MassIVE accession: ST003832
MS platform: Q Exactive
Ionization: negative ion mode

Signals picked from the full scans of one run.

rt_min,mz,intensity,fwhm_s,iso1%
8.98,402.062,8.6e4,15,-
8.98,161.046,7.2e4,10,-
8.98,281.029,6.0e4,6,-
8.98,397.044,5.7e4,12,-
8.98,333.063,5.0e4,9,-
8.98,227.008,4.7e4,9,-
9.00,352.070,4.5e5,22,-
9.00,398.059,7.6e4,30,-
9.01,408.060,4.2e5,18,-
9.01,409.044,2.9e5,12,18
9.01,334.059,1.7e5,26,30
9.01,203.020,1.6e5,10,-
9.01,439.090,1.2e5,17,-
9.01,427.055,1.1e5,13,28
9.01,380.049,9.9e4,16,-
9.01,426.070,9.6e4,12,16
9.01,332.044,8.1e4,4,-
9.01,118.023,6.0e4,6,-
9.01,246.020,5.4e4,9,-
9.01,196.986,4.7e4,7,-
9.03,379.033,8.0e4,12,-
9.03,406.045,4.4e4,13,-
9.03,383.048,5.4e5,22,16
9.03,138.020,9.9e4,22,-
9.03,425.087,9.9e4,13,-
9.03,86.025,6.2e4,10,-
9.03,465.070,6.2e4,9,-
9.03,422.076,4.2e4,7,-
9.05,408.048,8.6e4,9,-
9.05,333.046,7.5e4,19,-
9.05,699.086,4.2e4,6,-
9.06,339.058,5.3e5,4,12
9.06,346.057,4.6e5,9,9
9.06,341.074,4.5e5,4,13
9.06,95.980,1.6e5,27,-
9.06,98.025,1.5e5,27,-
9.06,212.021,1.4e5,21,-
9.06,321.081,1.2e5,14,-
9.06,172.026,1.1e5,21,-
9.06,320.076,1.0e5,6,-
9.06,146.105,9.7e4,6,-
9.06,363.057,8.9e4,7,-
9.06,343.029,8.2e4,9,-
9.06,373.023,8.0e4,9,-
9.06,407.028,7.8e4,9,-
9.06,344.032,6.0e4,13,-
9.06,432.129,5.8e4,13,-
9.06,246.034,5.3e4,10,-
9.06,233.155,5.0e4,6,-
9.06,471.026,4.4e4,4,-
9.06,276.073,4.4e4,10,-
9.06,405.049,4.2e4,15,-
9.06,394.080,4.2e4,4,-
9.06,378.049,4.1e4,9,-
9.06,245.007,4.1e4,3,-
9.07,371.084,2.5e5,7,13
9.07,407.045,9.9e4,7,-
9.07,409.064,8.9e4,10,-
9.07,335.009,4.4e4,10,-
9.08,348.063,5.5e5,10,-
9.08,148.033,4.1e5,22,-
9.08,128.983,3.0e5,7,-
9.08,119.035,2.7e5,32,-
9.08,278.999,2.4e5,4,-
9.08,210.034,2.3e5,25,-
9.08,347.027,2.1e5,18,-
9.08,327.034,2.1e5,4,8
9.08,435.079,1.7e5,13,-
9.08,698.084,1.5e5,7,-
9.08,118.999,1.1e5,24,-
9.08,276.086,1.0e5,4,-
9.08,262.065,7.9e4,4,-
9.08,278.003,7.3e4,4,-
9.08,295.068,6.6e4,6,-
9.08,694.133,6.4e4,7,-
9.08,424.090,6.2e4,4,-
9.08,397.026,6.1e4,4,-
9.08,542.047,5.8e4,10,-
9.08,366.867,5.2e4,4,-
9.08,234.981,5.2e4,4,-
9.08,338.087,5.1e4,6,-
9.08,331.049,4.8e4,7,-
9.08,477.070,4.2e4,7,-
9.10,379.070,2.1e5,9,8
9.10,344.074,4.2e4,7,-
9.10,245.031,5.5e5,13,-
9.10,392.053,4.1e5,10,-
9.10,390.049,3.4e5,15,31
9.10,449.076,3.0e5,7,17
9.10,374.054,2.3e5,10,-
9.10,357.028,1.9e5,9,-
9.10,366.041,1.7e5,4,-
9.10,389.035,1.3e5,7,-
9.10,300.040,1.3e5,9,-
9.10,429.049,1.2e5,6,-
9.10,441.089,1.2e5,7,-
9.10,373.058,1.1e5,6,-
9.10,244.986,1.1e5,4,-
9.10,356.031,1.0e5,4,-
9.10,360.028,9.6e4,6,-
9.10,664.097,9.4e4,6,-
9.10,293.176,9.4e4,10,-
9.10,390.999,9.3e4,9,-
9.10,445.080,9.0e4,6,-
9.10,551.071,8.8e4,7,-
9.10,587.049,8.4e4,3,-
9.10,345.045,6.9e4,7,-
9.10,377.018,6.6e4,9,-
9.10,453.089,6.3e4,4,-
9.12,522.088,2.0e5,11,17
9.12,372.031,1.2e5,19,-
9.12,448.079,1.1e5,6,-
9.13,86.001,5.9e5,4,-
9.13,540.054,4.1e5,10,19
9.13,361.023,3.7e5,7,-
9.13,121.030,3.6e5,32,-
9.13,392.065,3.0e5,13,40
9.13,461.075,1.9e5,7,-
9.13,373.029,1.7e5,8,7
9.13,251.077,1.7e5,4,-
9.13,479.085,1.6e5,6,-
9.13,232.984,1.3e5,9,-
9.13,421.063,1.2e5,6,-
9.13,409.009,1.1e5,7,-
9.13,507.081,9.4e4,4,-
9.15,390.037,4.0e5,15,-
9.15,663.108,2.0e5,13,-
9.15,238.979,1.8e5,14,-
9.15,364.053,1.5e5,4,-
9.15,346.047,1.4e5,8,-
9.18,228.000,2.4e5,4,-
9.18,389.053,2.4e5,9,-
9.20,417.045,4.4e4,18,-
9.20,73.029,4.6e5,7,-
9.20,394.015,2.9e5,4,-
9.22,520.093,5.1e4,18,-
9.23,362.052,2.6e5,4,-
9.30,337.042,2.9e5,4,-
9.30,386.114,2.8e5,4,-
9.32,421.081,9.9e4,38,-
9.32,551.035,7.0e4,26,-
9.32,577.033,4.4e4,23,-
9.32,359.027,4.2e5,6,-
9.34,539.031,4.3e4,9,-
9.35,311.063,4.4e5,9,-
9.35,231.063,4.1e5,4,-
9.37,351.029,1.4e5,13,-
9.37,422.101,7.9e4,10,-
9.37,534.080,6.8e4,34,-
9.37,352.038,6.7e4,23,-
9.37,234.992,4.7e5,9,-
9.39,543.061,1.4e5,26,-
9.39,351.093,9.0e4,13,-
9.39,419.010,7.1e4,19,-
9.39,390.017,6.2e4,25,-
9.39,309.081,5.0e4,19,-
9.40,265.057,3.4e5,4,-
9.40,375.015,3.0e5,4,-
9.42,542.065,6.7e4,22,-
9.42,433.007,4.8e4,17,-
9.42,292.068,4.5e4,18,-
9.42,351.087,4.6e5,4,-
9.42,376.042,4.0e5,4,-
9.44,587.029,6.4e4,23,-
9.44,579.042,4.5e4,7,-
9.44,73.029,5.9e5,22,-
9.44,455.086,5.3e5,18,12
9.46,557.060,1.2e5,22,29
9.46,381.026,8.2e4,22,-
9.46,682.134,4.1e4,13,-
9.47,350.884,4.4e5,9,-
9.47,351.233,3.9e5,6,-
9.49,565.038,1.9e5,25,14
9.49,359.021,1.2e5,38,-
9.49,454.089,7.3e4,15,-
9.49,436.025,6.5e4,28,-
9.49,536.079,6.0e4,29,-
9.49,571.055,4.0e5,12,14
9.49,407.064,2.9e5,19,-
9.52,72.993,4.8e5,9,-
9.54,396.068,4.2e5,11,-
9.54,437.021,3.5e5,19,-
9.54,346.048,3.3e5,6,-
9.54,364.042,3.1e5,4,-
9.54,306.077,3.1e5,15,-
9.54,533.059,2.9e5,4,-
9.54,115.036,2.8e5,6,-
9.54,374.054,2.6e5,4,-
9.54,391.068,2.5e5,4,-
9.56,351.236,9.7e4,7,14
9.57,254.992,2.6e5,9,-
9.59,397.070,6.7e4,16,-
9.59,412.064,6.1e4,10,-
9.59,373.029,3.0e5,4,-
9.59,321.047,2.3e5,4,-
9.59,315.013,2.0e5,4,-
9.61,394.068,5.7e5,45,-
9.61,128.007,5.2e5,6,-
9.61,367.069,5.2e5,4,-
9.61,349.042,2.9e5,32,-
